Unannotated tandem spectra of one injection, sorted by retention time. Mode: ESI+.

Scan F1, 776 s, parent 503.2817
medium, 5-20%	124.0826 313.2012 399.2338 458.2701 485.3853 98.9204 363.0871 199.0918 416.2319 141.1494 155.1405 332.2262 501.3264 110.0334 221.1013 122.0757
tall, >20%	503.2830 457.2798 269.0276 371.1620 501.3942 501.4699

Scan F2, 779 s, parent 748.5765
tall, >20%	748.5756 746.5852 746.5440 745.5487 636.4412 243.9377 179.1155 365.1622 239.0881 371.1889 425.7600 632.8736 249.2106 298.0501 506.1479 86.0968 336.9242 216.9302 522.3447 546.2188 614.3474 420.0205

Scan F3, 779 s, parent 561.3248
medium, 5-20%	515.3226 388.2242 87.9830 174.0516 151.0673 126.1215 513.3605 282.2831 559.7943 90.9822 543.3792 285.1277 546.3489 185.8882 278.9516 313.1907 413.0826 242.2770 495.2986
tall, >20%	559.5135 561.3223 559.3797

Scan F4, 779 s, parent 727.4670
medium, 5-20%	687.4436 725.4932 210.1238 226.9485 714.0161 686.5250 177.1204 724.5832 724.4880 236.9137 259.0770 684.9691 470.3456 241.0612 287.1992 329.2329 685.5216 690.6885 200.1226
tall, >20%	685.4333 686.4354 727.4572

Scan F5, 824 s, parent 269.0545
medium, 5-20%	177.0099 121.0026 100.9928 112.9937 156.8914 140.0772 82.9807 172.0957 167.0220 166.9555 210.9289 154.9379 166.9863 167.0325 226.9124 172.9505 198.9912 146.9039 192.8835
tall, >20%	131.0029 98.9744 149.0111

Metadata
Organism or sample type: Pseudomonas aeruginosa
Mass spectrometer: maXis
Preparation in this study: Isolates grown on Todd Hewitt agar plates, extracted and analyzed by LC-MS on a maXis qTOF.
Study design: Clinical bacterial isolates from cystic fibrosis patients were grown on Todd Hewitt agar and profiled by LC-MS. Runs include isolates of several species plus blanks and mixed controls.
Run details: medium: Todd Hewitt agar; material: clinical isolate from cystic fibrosis patient
Data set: CF Strains Todd Hewitt Agar
